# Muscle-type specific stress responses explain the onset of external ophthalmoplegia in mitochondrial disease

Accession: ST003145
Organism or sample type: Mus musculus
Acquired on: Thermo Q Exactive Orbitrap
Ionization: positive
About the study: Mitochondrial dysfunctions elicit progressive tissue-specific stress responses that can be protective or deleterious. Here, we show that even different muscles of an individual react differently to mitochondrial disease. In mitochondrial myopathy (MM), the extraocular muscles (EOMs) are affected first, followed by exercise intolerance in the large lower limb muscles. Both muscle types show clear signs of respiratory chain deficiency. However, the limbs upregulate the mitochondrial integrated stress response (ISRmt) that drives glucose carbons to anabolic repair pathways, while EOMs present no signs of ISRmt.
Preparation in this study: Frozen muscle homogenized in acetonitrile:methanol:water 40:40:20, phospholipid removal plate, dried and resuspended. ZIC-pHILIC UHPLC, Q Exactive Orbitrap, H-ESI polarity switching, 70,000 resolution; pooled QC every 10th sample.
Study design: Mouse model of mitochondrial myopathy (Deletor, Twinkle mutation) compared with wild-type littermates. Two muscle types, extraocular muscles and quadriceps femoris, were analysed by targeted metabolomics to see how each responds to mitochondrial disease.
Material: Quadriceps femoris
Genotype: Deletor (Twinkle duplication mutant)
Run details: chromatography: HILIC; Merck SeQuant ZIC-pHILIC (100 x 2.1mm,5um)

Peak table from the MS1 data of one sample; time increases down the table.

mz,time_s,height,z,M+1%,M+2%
643.107,595,1.4e6,-,-,-
707.566,595,1.1e6,-,-,-
645.058,595,1.1e6,1,55,-
295.027,595,9.5e5,-,-,-
791.047,595,7.2e5,-,-,-
169.044,595,5.3e5,-,-,-
779.585,595,4.3e5,-,-,-
454.095,595,4.2e5,-,-,-
72.081,595,3.2e5,-,-,-
628.077,596,2.0e6,-,-,-
389.179,596,7.2e5,-,-,-
751.095,597,2.0e6,-,-,-
251.023,597,7.3e5,-,-,-
562.083,597,5.7e5,-,-,-
261.145,598,2.2e6,-,-,-
127.019,598,2.1e6,-,-,-
627.082,598,1.4e6,-,-,-
252.035,598,7.6e5,-,-,-
545.077,599,2.6e6,-,-,-
757.149,599,1.4e6,-,-,-
57.045,599,1.3e6,-,-,-
126.061,599,1.1e6,-,-,-
420.062,601,2.7e6,-,-,-
551.132,602,2.5e6,-,-,-
382.106,603,2.1e6,-,-,-
57.045,604,2.3e6,-,-,-
91.687,604,4.8e5,-,-,-
131.955,605,2.6e6,-,-,-
769.258,605,2.3e6,-,-,-
57.691,605,6.5e5,-,-,-
115.050,606,1.4e6,-,-,-
394.216,607,2.3e6,-,-,-
115.070,607,1.1e6,-,-,-
656.354,609,1.4e6,-,-,-
557.186,610,2.6e6,-,-,-
91.058,610,2.4e6,-,-,-
563.241,610,1.4e6,-,-,-
295.047,611,2.3e6,-,-,-
152.022,612,1.6e6,-,-,-
249.156,612,8.0e5,-,-,-
57.045,613,1.6e6,-,-,-
230.096,613,1.1e6,-,-,-
354.058,613,1.1e6,-,-,-
477.116,614,1.3e6,-,-,-
191.066,614,1.2e6,-,-,-
454.160,616,1.7e6,-,-,-
179.048,616,1.2e6,-,-,-
224.986,616,1.1e6,-,-,-
76.021,616,6.4e5,-,-,-
101.071,617,2.4e6,-,-,-
229.022,617,2.3e6,-,-,-
348.044,617,2.2e6,-,-,-
148.073,617,1.7e6,-,-,-
167.022,617,1.2e6,-,-,-
615.175,617,9.0e5,-,-,-
171.077,618,1.8e6,-,-,-
364.064,618,7.5e5,-,-,-
291.064,618,5.3e5,-,-,-
56.050,618,4.4e5,-,-,-
208.973,619,1.5e6,-,-,-
203.223,619,1.4e6,-,-,-
343.164,619,1.4e6,-,-,-
171.017,619,1.2e6,-,-,-
102.128,619,1.1e6,-,-,-
87.055,619,9.1e5,-,-,-
233.059,619,8.1e5,-,-,-
295.081,619,3.6e5,-,-,-
377.099,620,1.5e6,-,-,-
326.108,620,1.5e6,-,-,-
169.061,620,8.2e5,-,-,-
190.071,620,5.8e5,-,-,-
79.990,620,4.4e5,-,-,-
176.875,621,2.1e6,-,-,-
178.874,621,5.7e5,-,-,-
190.119,621,5.7e5,-,-,-
131.956,621,4.7e5,-,-,-
113.107,621,2.8e5,-,-,-
58.065,621,2.7e5,-,-,-
250.051,623,2.6e6,-,-,-
290.087,623,6.6e5,-,-,-
100.076,623,4.6e5,-,-,-
266.124,623,2.5e5,-,-,-
88.076,624,1.6e6,-,-,-
193.144,624,3.9e5,-,-,-
288.075,624,3.0e5,-,-,-
303.026,625,2.0e6,-,-,-
223.972,625,1.3e6,-,-,-
222.030,625,1.1e6,-,-,-
82.053,625,9.9e5,-,-,-
120.066,625,6.5e5,-,-,-
261.928,625,2.9e5,-,-,-
410.180,627,1.4e6,-,-,-
149.058,627,3.6e5,-,-,-
438.202,628,2.0e6,1,27,-
491.177,628,1.4e6,1,22,-
309.060,628,1.3e6,-,-,-
227.208,628,6.7e5,-,-,-
358.183,628,5.2e5,-,-,-
58.065,628,4.8e5,-,-,-
185.071,628,3.0e5,-,-,-
230.122,628,3.0e5,-,-,-
166.098,628,2.5e5,-,-,-
55.018,628,1.7e5,-,-,-
56.778,630,6.6e5,-,-,-
534.198,630,4.1e5,-,-,-
195.123,630,3.7e5,-,-,-
138.066,630,3.2e5,-,-,-
131.034,630,3.1e5,-,-,-
211.085,630,2.4e5,-,-,-
227.480,630,2.4e5,-,-,-
226.840,630,1.9e5,-,-,-
93.043,630,1.5e5,-,-,-
81.045,631,7.0e5,-,-,-
122.071,631,7.0e5,-,-,-
95.060,631,5.4e5,-,-,-
254.019,631,4.9e5,-,-,-
152.082,631,4.4e5,-,-,-
114.562,631,3.4e5,-,-,-
172.116,631,2.8e5,-,-,-
182.093,631,2.5e5,-,-,-
529.133,631,2.3e5,-,-,-
180.077,632,1.2e6,-,-,-
72.044,632,6.0e5,-,-,-
192.077,632,5.6e5,-,-,-
442.170,632,3.8e5,-,-,-
146.071,632,2.9e5,-,-,-
213.094,632,2.6e5,-,-,-
101.060,632,2.0e5,-,-,-
130.086,632,1.6e5,-,-,-
249.096,633,9.0e5,-,-,-
227.020,633,8.1e5,-,-,-
319.120,633,5.8e5,-,-,-
69.034,633,4.2e5,-,-,-
266.067,633,4.0e5,-,-,-
315.158,633,2.5e5,-,-,-
159.065,633,2.3e5,-,-,-
290.110,633,2.1e5,-,-,-
128.071,633,2.0e5,-,-,-
156.139,634,3.5e5,-,-,-
159.161,634,1.8e5,-,-,-
482.198,635,2.6e5,-,-,-
219.098,635,2.6e5,-,-,-
141.055,635,1.9e5,-,-,-
139.018,635,1.6e5,-,-,-
133.077,635,1.5e5,-,-,-
146.118,636,9.2e5,-,-,-
242.077,636,7.6e5,-,-,-
362.086,636,5.7e5,-,-,-
212.084,636,2.2e5,-,-,-
141.051,636,2.0e5,-,-,-
252.108,636,1.6e5,-,-,-
196.081,636,1.4e5,-,-,-
162.076,638,2.3e6,1,8,-
384.115,638,1.2e6,1,16,-
158.045,638,9.6e5,-,-,-
144.066,638,4.2e5,-,-,-
208.064,638,2.9e5,-,-,-
196.170,638,1.5e5,-,-,-
249.108,638,1.2e5,-,-,-
157.074,638,1.2e5,-,-,-
204.087,639,3.7e5,-,-,-
181.962,639,2.4e5,-,-,-
158.147,639,2.4e5,-,-,-
169.046,639,1.1e5,-,-,-
285.120,640,8.9e5,1,12,-
214.012,640,4.3e5,-,-,-
211.119,640,4.2e5,-,-,-
106.053,640,2.3e5,-,-,-
272.172,640,1.8e5,-,-,-
107.047,640,1.7e5,-,-,-
383.095,640,1.6e5,-,-,-
74.071,640,1.6e5,-,-,-
111.092,640,1.5e5,-,-,-
102.066,640,1.4e5,-,-,-
252.073,640,1.3e5,-,-,-
106.046,640,1.2e5,-,-,-
88.039,641,2.1e6,-,-,-
82.053,641,1.3e6,-,-,-
132.073,641,1.1e6,-,-,-
562.095,641,6.7e5,1,19,-
81.045,641,6.3e5,-,-,-
276.167,641,4.3e5,-,-,-
124.087,641,4.0e5,-,-,-
116.107,641,3.3e5,-,-,-
136.062,641,3.3e5,-,-,-
108.054,641,2.0e5,-,-,-
306.094,641,2.0e5,-,-,-
112.087,641,1.8e5,-,-,-
336.140,641,1.6e5,-,-,-
251.054,641,1.4e5,-,-,-
374.097,641,1.4e5,-,-,-
79.990,641,1.4e5,-,-,-
215.018,641,1.3e5,-,-,-
248.161,642,2.5e5,-,-,-
209.957,642,2.1e5,-,-,-
252.049,642,1.8e5,-,-,-
218.150,643,5.5e5,-,-,-
273.120,643,5.0e5,-,-,-
448.166,643,3.6e5,-,-,-
333.177,643,2.0e5,-,-,-
309.130,643,1.9e5,-,-,-
345.141,643,1.6e5,-,-,-
241.130,645,2.6e6,1,10,-
214.059,645,2.2e6,1,7,6
116.034,645,9.0e5,-,-,-
246.157,645,5.9e5,-,-,-
112.051,645,4.8e5,-,-,-
117.066,645,4.3e5,-,-,-
527.071,645,4.1e5,-,-,-
249.637,645,2.0e5,-,-,-
239.081,645,1.8e5,-,-,-
133.097,645,1.7e5,-,-,-
203.114,645,1.5e5,-,-,-
256.070,645,1.5e5,-,-,-
77.036,645,1.3e5,-,-,-
328.126,646,9.4e5,-,-,-
264.040,646,5.7e5,-,-,-
74.024,646,5.1e5,-,-,-
247.048,646,4.5e5,-,-,-
180.062,646,3.4e5,-,-,-
360.061,646,3.2e5,-,-,-
150.076,646,3.2e5,-,-,-
161.129,646,3.0e5,-,-,-
278.064,646,1.9e5,-,-,-
429.202,646,1.7e5,-,-,-
316.060,646,1.1e5,-,-,-
245.061,647,1.3e6,2,23,-
70.065,647,1.3e6,-,-,-
378.072,647,1.1e6,1,11,-
249.064,647,8.4e5,-,-,-
476.162,647,6.5e5,1,32,-
164.092,647,6.3e5,-,-,-
176.110,647,5.8e5,-,-,-
560.079,647,3.3e5,-,-,-
380.124,647,3.0e5,-,-,-
248.032,647,2.7e5,-,-,-
201.087,647,2.4e5,-,-,-
335.064,647,1.5e5,-,-,-
279.159,647,1.2e5,-,-,-
351.199,648,1.0e6,-,-,-
306.059,648,9.9e5,-,-,-
418.156,648,8.8e5,1,21,10
159.072,648,6.4e5,-,-,-
210.977,648,5.2e5,-,-,-
159.070,648,3.5e5,-,-,-
176.087,648,2.4e5,-,-,-
166.046,648,2.2e5,-,-,-
171.090,648,1.7e5,-,-,-
209.154,648,1.5e5,-,-,-
220.093,648,1.3e5,-,-,-
219.111,648,1.1e5,-,-,-
132.038,648,1.1e5,-,-,-
70.065,649,1.7e6,-,-,-
248.053,649,1.1e6,-,-,-
116.071,649,9.7e5,-,-,-
133.097,649,5.2e5,-,-,-
387.191,649,3.9e5,-,-,-
515.138,649,3.8e5,-,-,-
345.035,649,3.5e5,-,-,-
84.044,649,3.1e5,-,-,-
364.064,649,2.9e5,-,-,-
200.103,649,2.8e5,-,-,-
453.138,649,2.5e5,-,-,-
174.017,649,2.5e5,-,-,-
162.113,649,2.4e5,-,-,-
115.123,649,1.5e5,-,-,-
151.087,649,1.5e5,-,-,-
56.013,649,1.5e5,-,-,-
177.101,650,1.7e6,-,-,-
61.040,650,1.4e6,-,-,-
113.071,650,1.3e6,1,6,-
190.048,650,6.9e5,-,-,-
222.113,650,6.7e5,1,18,-
194.118,650,5.4e5,-,-,-
268.983,650,4.2e5,-,-,-
160.074,650,4.1e5,-,-,-
225.132,650,3.1e5,-,-,-
69.045,650,2.9e5,-,-,-
114.055,650,2.8e5,-,-,-
145.050,650,2.6e5,-,-,-
232.093,650,1.8e5,-,-,-
198.186,650,1.6e5,-,-,-
149.024,650,1.6e5,-,-,-
257.125,650,1.3e5,-,-,-
288.119,650,1.2e5,-,-,-
346.172,650,1.2e5,-,-,-
349.118,650,1.1e5,-,-,-
98.984,652,2.3e6,-,-,-
115.087,652,7.8e5,-,-,-
140.011,652,7.2e5,-,-,-
97.028,652,4.5e5,-,-,-
158.093,652,4.0e5,-,-,-
141.066,652,2.7e5,-,-,-
115.039,652,2.7e5,-,-,-
298.097,652,2.5e5,-,-,-
176.962,652,2.5e5,-,-,-
130.098,652,2.4e5,-,-,-
226.038,652,2.4e5,-,-,-
168.069,652,2.1e5,-,-,-
232.037,652,2.1e5,-,-,-
193.134,652,1.9e5,-,-,-
291.130,652,1.4e5,-,-,-
400.075,652,1.3e5,-,-,-
266.043,652,1.1e5,-,-,-
186.186,652,1.1e5,-,-,-
70.065,653,1.6e6,-,-,-
116.011,653,1.2e6,-,-,-
133.050,653,2.3e5,-,-,-
497.057,653,2.3e5,-,-,-
275.135,653,1.8e5,-,-,-
313.176,653,1.1e5,-,-,-
146.981,653,1.1e5,-,-,-
231.027,654,2.2e6,1,6,-
276.119,654,1.7e6,1,12,7
190.108,654,1.2e6,1,9,-
195.006,654,1.2e6,-,-,-
284.053,654,9.9e5,1,10,-
205.082,654,8.1e5,-,-,-
302.064,654,7.1e5,-,-,-
97.028,654,6.2e5,-,-,-
166.087,654,2.8e5,-,-,-
339.070,654,2.7e5,-,-,-
212.085,654,2.7e5,-,-,-
187.012,654,2.4e5,-,-,-
144.982,654,2.3e5,-,-,-
259.093,654,2.2e5,-,-,-
176.043,654,1.9e5,-,-,-
246.080,654,1.6e5,-,-,-
241.082,654,1.4e5,-,-,-
253.009,654,1.2e5,-,-,-
206.000,654,1.2e5,-,-,-
184.181,654,1.2e5,-,-,-
160.097,654,1.1e5,-,-,-
138.055,654,1.1e5,-,-,-
167.155,654,1.1e5,-,-,-
224.128,655,2.0e6,-,-,-
300.085,655,4.4e5,-,-,-
202.108,655,4.2e5,-,-,-
258.109,655,3.8e5,-,-,-
282.119,655,1.5e5,-,-,-
394.128,655,1.2e5,-,-,-
228.232,655,1.2e5,-,-,-
227.066,655,1.1e5,-,-,-
667.158,655,1.0e5,-,-,-
325.113,656,1.3e6,1,15,-
342.070,656,9.1e5,1,12,-
608.089,656,6.3e5,-,-,-
315.059,656,5.3e5,-,-,-
362.999,656,2.5e5,-,-,-
625.115,656,2.1e5,-,-,-
443.135,656,2.0e5,-,-,-
573.142,656,2.0e5,-,-,-
324.059,656,1.9e5,-,-,-
615.154,656,1.9e5,-,-,-
376.145,656,1.5e5,-,-,-
441.100,656,1.5e5,-,-,-
423.020,656,1.2e5,-,-,-
270.101,657,2.6e6,-,-,-
123.040,657,1.0e6,1,5,17
332.157,657,9.0e5,1,14,-
212.043,657,6.2e5,-,-,-
139.123,657,4.0e5,-,-,-
101.035,657,2.6e5,-,-,-
85.028,657,2.2e5,-,-,-
119.058,657,1.8e5,-,-,-
272.097,657,1.1e5,-,-,-
174.149,659,2.5e6,1,10,-
59.061,659,1.9e6,-,-,-
123.055,659,1.8e6,-,-,-
342.140,659,7.2e5,1,15,-
136.022,659,4.8e5,-,-,-
164.067,659,3.9e5,1,13,-
163.060,659,3.1e5,-,-,-
284.197,659,2.4e5,-,-,-
164.074,659,2.3e5,-,-,-
187.072,659,2.3e5,-,-,-
329.149,659,2.0e5,-,-,-
250.094,659,2.0e5,-,-,-
56.050,659,2.0e5,-,-,-
277.140,659,1.7e5,-,-,-
241.031,659,1.1e5,-,-,-
399.145,660,2.4e6,1,17,5
381.080,660,2.4e6,1,12,-
388.182,660,8.9e5,1,24,-
365.106,660,4.7e5,1,23,-
257.153,660,2.2e5,-,-,-
157.074,660,1.8e5,-,-,-
260.053,660,1.7e5,-,-,-
177.087,660,1.6e5,-,-,-
446.187,660,1.5e5,-,-,-
286.096,660,1.4e5,-,-,-
191.066,661,3.7e5,-,-,-
85.028,661,1.5e5,-,-,-
234.077,661,1.2e5,-,-,-
262.104,662,6.1e5,1,12,-
132.079,662,5.5e5,-,-,-
230.043,663,8.1e5,-,-,-
260.136,663,3.4e5,-,-,-
255.065,663,2.6e5,-,-,-
84.044,663,1.9e5,-,-,-
